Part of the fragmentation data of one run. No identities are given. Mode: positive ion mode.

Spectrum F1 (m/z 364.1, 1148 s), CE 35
+++ >20%: [311.1	329.0]
++ 5-20%: [123.0	293.0	207.1	147.1	346.5]
+ <5%: [266.0	135.1]

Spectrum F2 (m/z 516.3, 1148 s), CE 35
+++ >20%: [384.2	498.3	213.2	441.1	484.4	383.2	472.0	478.9	350.3	480.5	500.3	483.7	496.4	400.5]

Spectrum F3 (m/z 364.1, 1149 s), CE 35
+++ >20%: [311.1	328.9]
++ 5-20%: [207.1	293.1	123.1	312.1	189.1	266.1]
+ <5%: [147.1	330.1	248.1	345.3	135.0]

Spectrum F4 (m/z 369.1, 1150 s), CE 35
+++ >20%: [325.2]
+ <5%: [283.2]

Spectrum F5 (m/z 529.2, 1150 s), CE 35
+++ >20%: [497.3	354.1	496.7]
++ 5-20%: [465.1]

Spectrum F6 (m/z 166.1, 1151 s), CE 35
+++ >20%: [120.0]
++ 5-20%: [149.1]
+ <5%: [124.1]

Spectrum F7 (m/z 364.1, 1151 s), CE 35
+++ >20%: [311.1	328.9]
++ 5-20%: [123.0	207.1	293.1	312.2	189.1	266.3]
+ <5%: [147.1	330.0	134.9	248.1]

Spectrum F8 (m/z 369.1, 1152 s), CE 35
+++ >20%: [325.2]
++ 5-20%: [283.2]

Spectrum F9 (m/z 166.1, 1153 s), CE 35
+++ >20%: [120.1]
++ 5-20%: [149.1]

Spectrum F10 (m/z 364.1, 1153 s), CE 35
+++ >20%: [311.1	328.9]
++ 5-20%: [123.1	207.2	293.1	312.1	346.4	330.0	248.1	189.1]
+ <5%: [345.3	147.0	231.1]

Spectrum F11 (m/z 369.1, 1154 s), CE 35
+++ >20%: [325.2]
+ <5%: [283.2]

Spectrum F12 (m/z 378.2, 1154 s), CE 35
+++ >20%: [199.1	181.1]
++ 5-20%: [216.0]
+ <5%: [180.2	360.4]

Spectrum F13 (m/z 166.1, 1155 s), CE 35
+++ >20%: [120.0]
++ 5-20%: [149.1]

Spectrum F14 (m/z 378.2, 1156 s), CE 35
+++ >20%: [199.1	181.1]
++ 5-20%: [198.3	215.9	180.2	343.0	197.1]

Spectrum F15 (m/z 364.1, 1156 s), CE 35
+++ >20%: [311.1	328.9]
++ 5-20%: [207.2	123.1	293.1	310.5	346.2	189.1	135.1]
+ <5%: [147.1	249.1	334.2	213.2]

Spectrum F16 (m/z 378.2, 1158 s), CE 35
+++ >20%: [199.1	181.1]
++ 5-20%: [216.1	197.1	343.0]
+ <5%: [180.1	200.1]

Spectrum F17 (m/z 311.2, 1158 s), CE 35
+++ >20%: [294.2]
++ 5-20%: [181.1	251.2	114.1	115.1	252.2]
+ <5%: [269.3]

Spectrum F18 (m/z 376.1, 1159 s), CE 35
+++ >20%: [197.1	179.1]
++ 5-20%: [213.2	214.2	358.3	341.1]
+ <5%: [180.1]

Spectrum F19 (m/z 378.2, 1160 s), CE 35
+++ >20%: [199.1	181.2]
++ 5-20%: [216.1]
+ <5%: [180.1	360.3]

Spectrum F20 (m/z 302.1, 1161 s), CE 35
+++ >20%: [140.1	284.0	163.0	145.0	182.1]
++ 5-20%: [266.1	206.2	127.1	248.2]
+ <5%: [109.1]

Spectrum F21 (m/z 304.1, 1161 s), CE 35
+++ >20%: [142.0	286.0	163.0	145.0]
++ 5-20%: [184.1	268.0	208.1	127.0	140.0	250.2	183.2]

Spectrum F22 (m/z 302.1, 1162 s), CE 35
+++ >20%: [140.1	284.0	163.0	145.0]
++ 5-20%: [182.1	266.0	127.0	206.1	248.2]

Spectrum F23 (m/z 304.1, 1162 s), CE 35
+++ >20%: [142.1	286.1	162.9	145.1]
++ 5-20%: [184.2	268.0	208.1	127.1	285.4	140.1	250.1]
+ <5%: [183.1]

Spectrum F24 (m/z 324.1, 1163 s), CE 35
+++ >20%: [232.7	306.1	231.7	252.7	305.2	304.2	314.5	207.1	253.7	307.1	279.2	303.2	315.4	260.9]

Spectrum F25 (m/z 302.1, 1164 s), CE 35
+++ >20%: [140.1	284.0	162.9	145.0]
++ 5-20%: [182.1	127.1	206.2	266.2]
+ <5%: [248.2]

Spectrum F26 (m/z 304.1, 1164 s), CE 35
+++ >20%: [142.1	286.0	162.9	145.0]
++ 5-20%: [268.0	184.2	208.2	127.0	140.1	183.6	250.1]

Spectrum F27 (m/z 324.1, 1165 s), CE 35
+++ >20%: [306.2	305.3	231.8	252.5	253.5	232.7	307.1	304.2	314.9	279.1	314.2	278.1	303.3	254.4]

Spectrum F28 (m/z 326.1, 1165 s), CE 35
+++ >20%: [261.7	260.7	308.2	307.3	262.6]
++ 5-20%: [280.3	252.4	305.2	282.3	211.2	306.2	265.8	317.0	309.1]

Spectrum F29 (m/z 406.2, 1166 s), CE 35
+++ >20%: [227.1]
++ 5-20%: [388.9]
+ <5%: [388.2]

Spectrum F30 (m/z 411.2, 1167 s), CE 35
+++ >20%: [249.2]
++ 5-20%: [291.2	393.2	367.3	351.3	365.2	402.0	391.3]
+ <5%: [394.2	321.3	326.1	347.2	185.1]

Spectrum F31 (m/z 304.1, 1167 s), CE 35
+++ >20%: [142.1	286.2	163.0	145.1]
++ 5-20%: [268.0	285.6	184.1	201.2	208.1	127.1	140.2	241.1	294.4	287.2]

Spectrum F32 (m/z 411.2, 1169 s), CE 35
+++ >20%: [249.2	393.3]
++ 5-20%: [367.2	291.2	391.2	351.3	392.5	279.1	379.4	365.2	203.2	402.3	401.3	280.2]

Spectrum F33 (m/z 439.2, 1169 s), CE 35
+++ >20%: [421.1	293.3]
++ 5-20%: [319.1	377.3	249.0	401.2	307.2	385.2	419.0	153.0	343.1	416.7	422.2	403.2]

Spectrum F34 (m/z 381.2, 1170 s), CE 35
+++ >20%: [363.2	345.1	349.3	362.3	361.1]
++ 5-20%: [249.0	371.8	321.1	364.4	353.1	371.0	365.4	307.8	348.2]

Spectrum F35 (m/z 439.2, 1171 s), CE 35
+++ >20%: [293.2	421.1	319.0	385.2]
++ 5-20%: [343.2	249.0	403.1	277.2	373.2	325.2	430.2	367.2	365.1	283.2]

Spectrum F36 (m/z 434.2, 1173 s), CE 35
+++ >20%: [309.0	272.8	416.9]
++ 5-20%: [164.1	255.0	129.1	416.3	287.9	398.8	415.2	389.2	147.1	371.2	165.0]

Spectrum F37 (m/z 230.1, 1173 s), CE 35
+++ >20%: [130.0	212.0	83.0]
++ 5-20%: [102.0	84.0]
+ <5%: [148.1]

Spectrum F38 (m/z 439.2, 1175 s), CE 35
+++ >20%: [421.1	319.1	385.1	343.1	403.1]
++ 5-20%: [373.2	293.3	283.2	301.1	325.1	367.3	277.2	249.0	323.1]

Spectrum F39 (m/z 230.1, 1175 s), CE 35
+++ >20%: [130.0	212.0	83.0]
++ 5-20%: [102.1	84.0]
+ <5%: [148.1]

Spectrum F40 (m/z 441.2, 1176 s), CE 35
+++ >20%: [423.1	321.0	387.1	345.2]
++ 5-20%: [405.2	375.1	325.3	283.1	303.1	367.2	279.2	327.2	285.1	301.1]

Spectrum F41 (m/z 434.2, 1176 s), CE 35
+++ >20%: [309.1	416.9	273.0	254.9	425.6]
++ 5-20%: [164.1	416.2	372.2	272.3	129.0	380.6	390.3	308.4	371.3]

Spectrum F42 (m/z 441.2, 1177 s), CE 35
+++ >20%: [423.1	321.1	387.2	345.2]
++ 5-20%: [405.2	375.1	325.1	283.2	279.1	301.2	385.2	303.2	367.1	285.2]

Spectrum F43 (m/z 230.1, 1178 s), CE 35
+++ >20%: [130.0	212.0	83.0]
++ 5-20%: [102.1	84.0	148.1	216.1]

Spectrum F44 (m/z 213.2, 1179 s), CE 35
+++ >20%: [169.1	153.1]
++ 5-20%: [109.1]
+ <5%: [193.2	85.0]

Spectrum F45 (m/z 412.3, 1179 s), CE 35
+++ >20%: [213.2	233.1]
++ 5-20%: [349.1	307.2	394.4	395.1	392.2	306.2	367.3	368.2]
+ <5%: [393.4	321.4	153.2]

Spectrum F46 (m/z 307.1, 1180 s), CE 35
+++ >20%: [289.1	261.1]
+ <5%: [175.2]

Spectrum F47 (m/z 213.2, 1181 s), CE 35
+++ >20%: [169.1	153.1]
++ 5-20%: [170.2	154.1	109.0	193.2]
+ <5%: [85.0	173.2	133.2]

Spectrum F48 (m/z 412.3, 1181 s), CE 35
+++ >20%: [213.2	233.1]
++ 5-20%: [349.1	395.0	306.3	307.3	321.3	392.2]
+ <5%: [331.3	153.2]

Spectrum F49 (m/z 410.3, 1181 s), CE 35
+++ >20%: [231.1	211.2	213.2	365.3	366.3]
++ 5-20%: [392.3	347.1	393.2	400.3	390.3	305.2	329.4	248.1]
+ <5%: [169.3]

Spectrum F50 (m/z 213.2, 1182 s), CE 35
+++ >20%: [169.2	153.1]
++ 5-20%: [170.2	154.1	193.2	109.1	133.1	85.1	173.1]
+ <5%: [149.2]

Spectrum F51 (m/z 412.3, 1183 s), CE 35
+++ >20%: [213.2	233.1	349.2]
++ 5-20%: [307.2	321.2	306.2	394.4	395.2	347.2	331.3	322.2	169.1	392.3	185.2]

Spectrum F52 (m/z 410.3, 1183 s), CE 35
+++ >20%: [231.1	211.1	213.2]
++ 5-20%: [365.1	366.2	347.2	392.3	393.0	390.4	400.6	248.2]
+ <5%: [329.3	305.2	320.3]

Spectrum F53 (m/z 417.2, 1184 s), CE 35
+++ >20%: [397.1	205.2	361.2	331.2	351.3	255.2	352.2	399.1	371.2]
++ 5-20%: [203.2	357.4	373.4	179.2	235.2]

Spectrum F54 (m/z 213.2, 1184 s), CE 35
+++ >20%: [169.2	153.1]
++ 5-20%: [170.1	154.1	193.1	109.1	173.2	133.2	85.1]

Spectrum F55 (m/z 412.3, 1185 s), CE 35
+++ >20%: [213.2	349.2	233.1]
++ 5-20%: [307.1	306.2	394.4	321.3	331.3	322.3	330.6	347.3	402.4	264.4	308.1]

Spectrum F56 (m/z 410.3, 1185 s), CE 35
+++ >20%: [231.0	211.2	213.2]
++ 5-20%: [347.1	366.3	393.1	329.2	392.3	400.5	306.4	248.0	345.1	319.5]
+ <5%: [320.5]

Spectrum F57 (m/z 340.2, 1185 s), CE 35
+++ >20%: [304.9	231.0]
++ 5-20%: [249.0	287.0	304.3]
+ <5%: [127.1	105.1]

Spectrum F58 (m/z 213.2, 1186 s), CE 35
+++ >20%: [169.2	153.1]
++ 5-20%: [109.1	193.1]
+ <5%: [85.0	123.2	173.2]

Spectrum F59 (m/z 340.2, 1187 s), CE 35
+++ >20%: [304.9	231.1]
++ 5-20%: [287.0	248.9]

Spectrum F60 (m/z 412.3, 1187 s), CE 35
+++ >20%: [213.2	307.3	331.1	306.4	349.1	321.5	320.7	233.2	330.1	216.3	395.1	394.3	352.4	368.3]

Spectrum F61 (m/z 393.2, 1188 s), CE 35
+++ >20%: [231.0	211.1	230.0	229.1]
++ 5-20%: [149.0	210.3	139.1	185.0	347.0	191.2	167.1	150.1	372.8]
+ <5%: [209.2]

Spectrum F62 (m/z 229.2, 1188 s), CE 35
+++ >20%: [211.1]
++ 5-20%: [208.4	107.0	209.2	193.1	183.0	212.2	108.0	201.0	207.2	173.1	188.0	187.2	189.2]

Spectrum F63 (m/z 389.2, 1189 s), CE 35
+++ >20%: [227.1	371.2	345.3	357.2	353.2]
++ 5-20%: [247.0	369.3	285.2	380.4	329.2	284.4	331.4	370.5	372.2]

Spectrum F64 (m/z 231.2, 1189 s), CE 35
+++ >20%: [127.0	213.1	211.0	107.1]
++ 5-20%: [105.1	193.2	109.1	171.0	222.1	133.2	214.2	173.2	191.3	155.1]

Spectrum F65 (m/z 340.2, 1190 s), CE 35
+++ >20%: [304.9	231.0]
++ 5-20%: [287.0	249.0	304.2]
+ <5%: [105.0]

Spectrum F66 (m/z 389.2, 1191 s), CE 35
+++ >20%: [227.1	371.4	357.2	345.3]
++ 5-20%: [369.3	370.7	207.0	353.2	247.2	209.1	373.2	379.6	380.3	372.3]

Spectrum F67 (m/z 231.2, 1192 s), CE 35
+++ >20%: [127.1	213.1	210.5	211.2]
++ 5-20%: [107.1	214.1	173.1	221.1	185.1	203.2	133.1	191.2	109.0	187.1]

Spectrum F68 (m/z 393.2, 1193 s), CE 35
+++ >20%: [347.0	231.2	361.3	211.0]
++ 5-20%: [149.1	375.3	373.3	374.4	383.6	150.1	247.2	230.6	249.2	280.1]

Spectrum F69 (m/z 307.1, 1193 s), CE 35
+++ >20%: [289.0	261.2]
+ <5%: [175.1]

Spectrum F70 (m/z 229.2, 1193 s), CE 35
+++ >20%: [211.1	209.0	183.1]
++ 5-20%: [186.1	187.1	188.0	208.0	108.1	193.2	207.0	220.0	201.3	216.9	133.1]

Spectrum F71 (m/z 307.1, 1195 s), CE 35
+++ >20%: [289.0	261.1]
+ <5%: [175.2]

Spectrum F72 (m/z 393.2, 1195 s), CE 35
+++ >20%: [347.1	375.2	247.2	373.2]
++ 5-20%: [231.0	361.2	149.1	211.3	150.1	374.3	372.3	261.2	249.3	365.1]

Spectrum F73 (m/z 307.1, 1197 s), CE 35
+++ >20%: [289.1	261.1]
+ <5%: [175.2]

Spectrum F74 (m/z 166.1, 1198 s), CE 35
+++ >20%: [120.1]
++ 5-20%: [149.0	124.0]

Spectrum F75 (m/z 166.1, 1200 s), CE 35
+++ >20%: [120.0]
++ 5-20%: [124.1	149.0]

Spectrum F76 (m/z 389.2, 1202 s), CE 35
+++ >20%: [357.3	345.2	371.2	227.2	369.2]
++ 5-20%: [209.1	372.2	207.1	370.4	356.6	358.8	366.2	213.1	343.3]

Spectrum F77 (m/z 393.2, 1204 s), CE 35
+++ >20%: [375.3	231.0	211.3	361.2	149.0	347.1	373.2	280.0	150.1	261.2]
++ 5-20%: [374.3	281.2	382.4	364.4]

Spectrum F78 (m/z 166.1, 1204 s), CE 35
+++ >20%: [120.0]
++ 5-20%: [149.0	124.1]

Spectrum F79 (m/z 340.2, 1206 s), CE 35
+++ >20%: [248.9	322.7]
++ 5-20%: [231.1]

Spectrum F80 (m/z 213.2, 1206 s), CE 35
+++ >20%: [193.2	169.1	153.1	111.0	157.1	85.1	195.0]
++ 5-20%: [137.1	173.2	109.1	149.1	127.1	133.2	113.0]

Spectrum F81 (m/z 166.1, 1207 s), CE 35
+++ >20%: [120.1]
++ 5-20%: [124.1	149.1]

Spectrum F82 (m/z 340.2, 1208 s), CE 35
+++ >20%: [249.0	322.7]
++ 5-20%: [231.1	321.3	307.1]

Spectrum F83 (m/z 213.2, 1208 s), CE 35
+++ >20%: [193.1	153.1	169.1	157.1	195.1	111.0	85.1]
++ 5-20%: [137.1	173.2	88.1	109.0	179.1	127.1	167.0]

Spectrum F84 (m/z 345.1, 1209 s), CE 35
+++ >20%: [301.2	241.2	271.2	327.3]
++ 5-20%: [259.2	227.2	229.0	325.3	326.4	328.2	299.2]
+ <5%: [283.1	336.0	324.4]

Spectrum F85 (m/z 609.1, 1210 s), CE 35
+++ >20%: [257.1	255.2]
++ 5-20%: [258.1	433.1]

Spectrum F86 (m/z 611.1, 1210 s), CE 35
+++ >20%: [257.1]
++ 5-20%: [258.2	255.1	435.1	259.2	433.2]

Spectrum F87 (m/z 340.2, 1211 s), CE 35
+++ >20%: [248.9	322.7]
++ 5-20%: [231.1]

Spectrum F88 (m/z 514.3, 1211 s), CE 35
+++ >20%: [494.1	193.2	439.2	458.9	496.2	482.3	211.2	441.2	457.2	209.2	469.3	470.2	191.2]
++ 5-20%: [495.2]

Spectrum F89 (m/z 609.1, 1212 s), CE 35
+++ >20%: [257.1	255.2]
++ 5-20%: [258.1	433.2	256.4]

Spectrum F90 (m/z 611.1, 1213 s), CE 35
+++ >20%: [257.1]
++ 5-20%: [258.2	255.2	435.1	259.2	433.2]

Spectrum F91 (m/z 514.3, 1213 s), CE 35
+++ >20%: [494.1	193.2	496.2	439.2	458.9	211.2	457.1	209.2	470.2	482.3	191.3	441.2	495.5]
++ 5-20%: [469.3]

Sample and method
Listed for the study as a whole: Medicago truncatula, blank sample
MS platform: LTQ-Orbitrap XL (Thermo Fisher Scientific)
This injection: organism: Medicago truncatula; tissue: shoot; treatment: 18O-labeled
Title: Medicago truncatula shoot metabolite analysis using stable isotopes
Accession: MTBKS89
